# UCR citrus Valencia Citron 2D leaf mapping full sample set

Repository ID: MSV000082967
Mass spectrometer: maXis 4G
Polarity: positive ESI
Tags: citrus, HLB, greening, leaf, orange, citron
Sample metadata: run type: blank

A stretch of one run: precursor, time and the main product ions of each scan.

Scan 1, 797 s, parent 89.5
87.0, 1000
87.5, 73
78.0, 65
86.0, 46
88.0, 29

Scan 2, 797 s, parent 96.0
93.0, 1000
92.5, 373
86.0, 158
84.0, 122
78.0, 70
93.5, 68
94.0, 59
75.0, 47
96.0, 45
94.5, 41

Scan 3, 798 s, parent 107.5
97.5, 1000
86.0, 510
98.5, 201
95.0, 154
77.0, 99
97.6, 97
107.5, 80
95.5, 75
86.5, 72
98.0, 70

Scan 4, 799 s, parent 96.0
93.0, 1000
92.5, 275
96.0, 151
84.0, 107
92.0, 102
86.0, 71
84.5, 66
87.0, 52
84.9, 47
94.0, 33

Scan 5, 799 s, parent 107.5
97.5, 1000
86.0, 757
98.5, 422
95.0, 222
89.0, 77
87.0, 71
98.6, 69
107.5, 67
80.9, 57
105.0, 55

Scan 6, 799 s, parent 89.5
87.0, 1000
78.0, 63
87.5, 54
86.0, 44

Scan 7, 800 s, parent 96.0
93.0, 1000
92.5, 635
93.5, 130
94.0, 85
83.5, 82
94.1, 79
96.1, 65
89.0, 48
92.0, 40

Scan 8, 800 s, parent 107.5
97.5, 1000
87.0, 686
86.0, 346
96.0, 225
98.5, 222
77.0, 102
95.0, 102
98.0, 80
104.0, 71
98.0, 69

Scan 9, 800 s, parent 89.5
87.0, 1000
87.5, 71
78.0, 62
86.0, 34

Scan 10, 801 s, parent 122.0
122.0, 1000
114.0, 245
99.9, 44
90.9, 38
112.0, 18
109.0, 16
118.5, 14
84.9, 12
80.9, 12
104.0, 11

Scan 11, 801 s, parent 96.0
93.0, 1000
92.5, 443
96.0, 326
84.0, 172
92.0, 93
94.0, 90
86.0, 85
93.5, 76
94.0, 76
83.9, 73

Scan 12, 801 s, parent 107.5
97.5, 1000
86.0, 385
98.5, 159
95.0, 106
96.5, 96
99.0, 93
90.0, 80
88.9, 77
96.0, 64
98.0, 64

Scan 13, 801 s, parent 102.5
88.0, 1000
102.5, 812
97.0, 680
92.0, 594
90.5, 271
91.0, 224
100.0, 214
79.0, 189
99.5, 185
84.9, 149

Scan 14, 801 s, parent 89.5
87.0, 1000
78.0, 82
87.5, 49
86.5, 38
86.0, 34

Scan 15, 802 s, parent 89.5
87.0, 1000
87.5, 70
78.0, 69
86.0, 35

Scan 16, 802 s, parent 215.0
174.0, 1000
133.0, 767
192.0, 661
210.0, 534
192.0, 454
193.0, 403
151.0, 271
156.0, 195
150.0, 182
131.9, 179

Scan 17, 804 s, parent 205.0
182.0, 1000
164.0, 545
166.0, 381
122.0, 284
124.0, 194
122.0, 175
161.0, 168
165.0, 142
193.1, 142
141.0, 134

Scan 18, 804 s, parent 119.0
107.5, 1000
96.0, 656
96.5, 427
107.0, 427
114.0, 381
117.0, 381
98.5, 272
108.0, 263
106.5, 201
116.0, 186

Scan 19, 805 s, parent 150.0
106.0, 1000
150.0, 279
137.0, 191
108.0, 147
132.0, 135
139.0, 135
114.0, 124
122.0, 124
131.9, 124
150.0, 108

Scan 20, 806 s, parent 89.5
87.0, 1000
87.5, 96
78.0, 60
86.0, 25

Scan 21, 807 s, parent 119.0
107.5, 1000
114.0, 494
96.0, 487
96.5, 392
107.0, 268
117.0, 184
98.5, 172
108.0, 149
97.0, 147
105.5, 145

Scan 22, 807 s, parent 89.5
87.0, 1000
78.0, 80
87.5, 79
86.0, 32

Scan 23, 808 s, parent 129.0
128.9, 1000
105.5, 225
108.0, 180
90.9, 154
114.0, 139
114.5, 124
96.0, 116
98.5, 105
117.5, 94
118.0, 94

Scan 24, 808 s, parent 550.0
527.0, 1000
134.0, 369
527.5, 212
116.0, 181
526.0, 174
485.2, 126
160.9, 119
531.0, 119
538.7, 119
312.8, 113

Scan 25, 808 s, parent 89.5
87.0, 1000
87.5, 86
78.0, 37

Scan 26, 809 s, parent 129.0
129.0, 1000
109.0, 189
118.9, 185
89.9, 173
128.9, 140
113.0, 136
129.0, 136
102.9, 132
117.5, 123
126.5, 119

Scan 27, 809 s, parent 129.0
129.0, 1000
118.9, 256
117.5, 203
114.5, 147
97.5, 140
105.0, 130
89.0, 119
107.9, 116
90.9, 109
106.9, 109

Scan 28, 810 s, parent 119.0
107.5, 1000
108.0, 292
96.0, 290
114.0, 234
90.9, 208
95.5, 187
108.0, 158
117.0, 153
95.0, 95
109.0, 92

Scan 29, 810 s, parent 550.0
527.0, 1000
527.5, 317
116.0, 308
134.0, 298
299.9, 138
372.0, 135
475.2, 125
351.8, 115
282.9, 109
476.3, 109

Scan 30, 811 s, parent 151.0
106.0, 1000
132.0, 348
108.0, 245
133.0, 185
105.6, 180
114.0, 163
148.0, 142
122.0, 133
140.9, 133
149.0, 133

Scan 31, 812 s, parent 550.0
527.0, 1000
116.0, 195
527.5, 170
174.0, 152
424.3, 146
448.6, 146
235.1, 109
526.9, 106
247.9, 103
420.7, 103

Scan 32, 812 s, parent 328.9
282.9, 1000
264.9, 286
226.9, 214
246.9, 191
218.9, 163
280.9, 160
236.9, 157
305.9, 151
294.0, 143
284.9, 126

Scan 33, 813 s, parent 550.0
527.0, 1000
527.5, 248
116.0, 220
134.0, 156
245.9, 135
528.0, 128
229.9, 124
297.0, 117
465.3, 106
518.7, 106

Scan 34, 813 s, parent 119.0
107.5, 1000
97.0, 224
113.0, 207
118.9, 194
90.9, 186
87.0, 181
108.0, 176
114.0, 166
96.5, 154
96.0, 151

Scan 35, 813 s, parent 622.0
622.0, 1000
425.2, 123
290.9, 115
312.0, 113
330.0, 102
562.4, 97
265.8, 84
423.8, 84
352.6, 82
366.8, 82

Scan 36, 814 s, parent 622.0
622.0, 1000
245.9, 214
476.0, 134
438.3, 107
160.4, 101
289.9, 101
167.0, 98
387.2, 98
571.7, 95
548.2, 92

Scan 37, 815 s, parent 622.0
622.0, 1000
176.1, 153
388.4, 153
312.0, 146
245.9, 123
591.7, 123
204.1, 119
287.9, 119
330.0, 119
323.8, 107

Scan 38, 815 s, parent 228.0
187.0, 1000
181.9, 572
205.0, 557
163.9, 312
147.0, 280
160.0, 155
205.0, 140
164.0, 129
142.0, 116
118.9, 114

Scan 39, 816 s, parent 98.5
87.0, 1000
98.5, 674
96.0, 353
96.5, 92
87.5, 62
88.0, 39
97.0, 36
90.9, 32
95.0, 28
96.1, 20

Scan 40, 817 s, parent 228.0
187.0, 1000
163.9, 571
182.0, 541
205.0, 515
129.0, 229
147.0, 215
145.9, 207
205.0, 105
135.9, 96
142.0, 95

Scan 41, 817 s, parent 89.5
87.0, 1000
87.5, 78
78.0, 50
86.0, 43

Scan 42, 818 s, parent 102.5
88.0, 1000
79.0, 311
99.5, 218
102.5, 198
97.0, 175
92.0, 156
91.0, 112
76.5, 92
90.1, 82
90.5, 82

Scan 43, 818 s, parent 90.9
87.5, 1000
87.0, 620
85.5, 185
88.0, 161
90.9, 151
89.0, 126
82.0, 96
88.0, 96
88.5, 83
85.0, 74

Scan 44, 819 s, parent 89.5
87.0, 1000
87.5, 80
86.0, 79
78.0, 28

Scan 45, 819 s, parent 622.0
622.0, 1000
540.0, 114
289.9, 80
180.0, 76
286.0, 75
332.0, 69
415.9, 69
476.0, 67
527.7, 63
531.8, 61

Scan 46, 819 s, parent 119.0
107.5, 1000
117.0, 198
114.0, 191
116.0, 120
87.0, 118
106.0, 112
107.0, 110
96.0, 90
108.0, 72
95.5, 70

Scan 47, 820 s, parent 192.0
168.0, 1000
106.0, 449
150.0, 393
170.0, 384
151.9, 302
108.0, 249
159.0, 199
169.0, 194
171.0, 138
185.0, 138

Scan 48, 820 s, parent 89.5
87.0, 1000
87.5, 71
78.0, 69
86.0, 25

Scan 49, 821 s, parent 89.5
87.0, 1000
87.5, 71
86.0, 50
78.0, 47
86.5, 26

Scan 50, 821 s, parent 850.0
808.0, 1000
850.0, 291
245.9, 239
676.0, 228
747.5, 180
318.9, 145
809.0, 145
363.8, 118
444.0, 118
810.0, 118

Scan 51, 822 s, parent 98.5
98.5, 1000
87.0, 417
96.0, 346
87.5, 52
97.0, 44
78.0, 38
96.5, 38
95.0, 32
89.5, 26
90.9, 18

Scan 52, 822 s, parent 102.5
88.0, 1000
79.0, 444
99.5, 199
100.0, 170
97.5, 161
97.0, 152
102.5, 105
90.7, 102
99.6, 102
79.5, 94

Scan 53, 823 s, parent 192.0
168.0, 1000
150.0, 749
106.0, 278
151.9, 269
170.0, 187
108.0, 167
151.0, 149
167.9, 123
138.0, 120
142.0, 117

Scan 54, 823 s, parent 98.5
98.5, 1000
96.0, 461
87.0, 431
96.5, 56
87.5, 39
89.5, 39
78.0, 37
97.0, 30
88.0, 26
95.0, 25

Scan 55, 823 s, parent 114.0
114.0, 1000
90.9, 327
102.5, 175
91.0, 135
109.0, 111
100.9, 64
100.0, 61
103.0, 47
92.0, 46
103.0, 31

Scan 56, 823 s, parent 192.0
168.0, 1000
170.0, 757
108.0, 658
150.0, 624
106.0, 365
171.0, 251
151.0, 175
192.0, 163
151.9, 152
132.9, 141

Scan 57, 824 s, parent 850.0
808.0, 1000
809.0, 252
228.9, 164
766.0, 164
324.9, 160
705.6, 148
850.0, 148
248.9, 132
301.9, 132
262.8, 128

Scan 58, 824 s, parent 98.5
98.5, 1000
87.0, 411
96.0, 400
96.5, 54
86.0, 35
87.5, 23
89.5, 19
97.0, 18
78.0, 17
79.0, 11

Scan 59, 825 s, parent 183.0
160.0, 1000
142.0, 825
90.9, 141
178.0, 130
114.0, 125
149.0, 114
113.0, 81
98.0, 76
140.9, 72
161.0, 68

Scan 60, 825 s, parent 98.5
98.5, 1000
87.0, 501
96.0, 488
78.0, 89
89.5, 78
87.5, 43
83.0, 37
95.5, 28
86.0, 26
95.0, 22

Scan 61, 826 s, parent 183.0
160.0, 1000
142.0, 579
114.0, 142
132.0, 131
178.0, 113
90.9, 86
161.0, 61
98.0, 50
118.9, 44
178.0, 43

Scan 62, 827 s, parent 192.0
168.0, 1000
106.0, 845
170.0, 731
150.0, 466
151.9, 386
108.0, 365
124.0, 214
123.0, 193
192.0, 181
117.0, 156

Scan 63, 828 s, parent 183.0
160.0, 1000
142.0, 485
178.0, 119
114.0, 110
149.0, 81
90.9, 72
161.0, 55
159.0, 32
98.0, 28
142.9, 28

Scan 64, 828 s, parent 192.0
168.0, 1000
150.0, 495
106.0, 473
170.0, 433
108.0, 375
151.9, 349
124.0, 167
160.0, 156
171.0, 127
180.0, 127

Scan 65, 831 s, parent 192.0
168.0, 1000
150.0, 610
170.0, 516
108.0, 371
152.0, 316
169.0, 248
164.0, 210
106.0, 194
128.9, 187
116.0, 135

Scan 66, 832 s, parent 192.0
168.0, 1000
149.9, 550
106.0, 514
170.0, 389
152.0, 294
108.0, 189
171.0, 172
192.0, 153
133.0, 131
147.0, 103

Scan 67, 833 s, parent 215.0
210.0, 1000
192.0, 696
174.0, 576
151.0, 344
133.0, 268
173.0, 248
131.0, 236
168.0, 228
150.0, 204
215.0, 180

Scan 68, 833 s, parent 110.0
98.5, 1000
87.0, 303
96.0, 182
99.0, 92
107.5, 91
97.5, 82
87.5, 42
89.5, 39
99.5, 30
108.5, 27

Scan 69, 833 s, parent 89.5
87.0, 1000
78.0, 76
87.5, 31
86.0, 25
78.5, 25
86.5, 21
87.0, 21

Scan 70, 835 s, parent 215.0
192.0, 1000
210.0, 579
151.0, 559
133.0, 424
168.0, 320
191.0, 280
192.0, 236
156.0, 145
157.0, 125
193.0, 125

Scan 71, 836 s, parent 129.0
129.0, 1000
127.0, 154
115.5, 150
126.0, 134
88.0, 110
116.5, 110
118.9, 102
129.1, 98
97.0, 87
74.9, 79

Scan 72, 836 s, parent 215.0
192.0, 1000
151.0, 833
174.0, 782
210.0, 713
133.0, 430
156.0, 338
173.0, 328
191.0, 225
215.0, 225
131.9, 212

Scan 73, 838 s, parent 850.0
808.0, 1000
809.0, 243
245.9, 199
676.0, 171
787.2, 151
544.0, 135
141.0, 131
577.6, 131
243.9, 127
850.1, 127

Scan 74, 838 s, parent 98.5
87.0, 1000
98.5, 868
96.0, 589
87.5, 161
97.0, 114
88.0, 88
89.9, 81
90.9, 39
96.5, 26

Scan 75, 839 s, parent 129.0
129.0, 1000
89.0, 104
117.9, 100
105.9, 89
107.0, 89
115.0, 75
129.0, 75
118.9, 71
111.0, 68
107.9, 61

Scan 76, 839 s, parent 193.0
170.0, 1000
152.0, 484
124.0, 462
108.0, 404
172.0, 215
150.5, 197
168.0, 197
171.0, 179
169.9, 157
109.0, 148

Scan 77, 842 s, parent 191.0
168.0, 1000
106.0, 528
150.0, 525
170.0, 239
122.0, 223
145.0, 164
191.0, 141
186.0, 138
151.0, 135
179.7, 110

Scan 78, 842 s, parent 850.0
808.0, 1000
809.0, 337
850.0, 178
676.0, 125
162.0, 112
452.0, 109
179.0, 97
386.7, 97
495.1, 94
757.7, 94

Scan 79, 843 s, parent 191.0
168.0, 1000
150.0, 600
106.0, 264
151.9, 183
145.0, 172
170.0, 172
191.0, 129
169.0, 101
122.0, 100
132.0, 96

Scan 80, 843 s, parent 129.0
129.0, 1000
83.0, 117
126.0, 109
116.5, 102
126.5, 94
118.9, 75
100.9, 68
115.9, 64

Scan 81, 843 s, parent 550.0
527.0, 1000
527.5, 222
134.0, 151
114.0, 131
443.2, 128
328.8, 118
530.0, 118
434.0, 115
496.8, 111
363.8, 108

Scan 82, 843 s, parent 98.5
87.0, 1000
96.0, 979
98.5, 875
78.0, 196
87.5, 134
96.5, 74
80.9, 69
95.0, 64
93.0, 62
95.5, 57

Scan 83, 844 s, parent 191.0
168.0, 1000
150.0, 563
122.0, 337
106.0, 330
170.0, 302
124.0, 166
151.9, 164
108.0, 114
145.0, 107
188.0, 100

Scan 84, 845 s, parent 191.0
150.0, 1000
168.0, 957
106.0, 507
122.0, 371
170.0, 270
167.0, 137
124.0, 136
147.0, 131
133.0, 108
145.0, 106

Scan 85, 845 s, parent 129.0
128.9, 1000
129.1, 159
129.0, 142
129.1, 118
109.0, 111
89.0, 104
82.9, 97
118.9, 83
120.0, 76
110.1, 55

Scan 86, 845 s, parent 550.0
527.0, 1000
116.0, 507
527.5, 308
134.0, 199
109.0, 156
507.5, 156
354.8, 147
545.9, 142
350.5, 133
112.0, 128

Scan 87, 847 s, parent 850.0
808.0, 1000
850.0, 406
809.0, 175
809.0, 149
603.2, 140
676.0, 136
562.0, 130
810.0, 107
564.0, 104
245.9, 101

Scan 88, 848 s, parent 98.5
98.5, 1000
87.0, 687
96.0, 486
87.5, 114
78.0, 94
88.0, 42
89.5, 37
86.0, 35
95.0, 30
96.1, 15

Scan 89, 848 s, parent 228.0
187.0, 1000
163.9, 807
205.0, 709
182.0, 691
129.0, 383
147.0, 317
160.0, 311
145.9, 228
142.0, 210
118.9, 182

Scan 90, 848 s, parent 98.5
98.5, 1000
87.0, 707
96.0, 258
78.0, 108
86.5, 41
96.5, 33
77.0, 30
87.5, 29
96.5, 25
89.0, 16

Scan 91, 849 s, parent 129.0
128.9, 1000
91.0, 100
114.0, 97
107.0, 94
129.0, 71
89.0, 65
89.0, 65
102.1, 56
108.0, 56
129.1, 56

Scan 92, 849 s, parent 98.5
98.5, 1000
87.0, 861
96.0, 471
78.0, 75
96.5, 75
88.0, 66
90.2, 64
86.2, 53
90.9, 47
86.0, 46

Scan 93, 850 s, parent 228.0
187.0, 1000
181.9, 957
205.0, 800
163.9, 773
129.0, 567
206.0, 280
160.0, 177
142.0, 173
187.0, 130
131.0, 113

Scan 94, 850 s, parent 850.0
808.0, 1000
809.0, 190
850.1, 169
678.7, 79
388.0, 70
171.1, 66
225.0, 66
355.3, 66
564.0, 66
245.9, 62

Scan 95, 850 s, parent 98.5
87.0, 1000
98.5, 978
96.0, 586
78.0, 159
91.0, 73
93.4, 67
95.0, 48
97.0, 48
96.1, 28
94.2, 24

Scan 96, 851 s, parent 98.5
98.5, 1000
87.0, 626
96.0, 521
87.5, 134
89.5, 106
96.5, 95
88.0, 93
86.0, 86
91.2, 70
86.5, 59

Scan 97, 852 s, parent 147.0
124.0, 1000
147.0, 441
134.0, 173
123.0, 60
118.9, 52
108.0, 42
114.5, 41
86.1, 37
145.0, 34
130.0, 33

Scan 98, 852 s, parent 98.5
98.5, 1000
87.0, 739
96.0, 596
86.5, 63
83.0, 53
78.0, 52
90.8, 47
86.9, 37
87.5, 36
96.5, 34

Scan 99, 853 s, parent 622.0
622.0, 1000
540.0, 105
332.0, 73
478.0, 71
394.0, 52
476.0, 49
356.3, 39
262.9, 37
546.9, 34
187.0, 31

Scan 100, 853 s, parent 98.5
87.0, 1000
98.5, 875
96.0, 481
96.5, 121
90.9, 99
89.5, 69
86.5, 54
92.7, 52
79.0, 50
96.1, 32
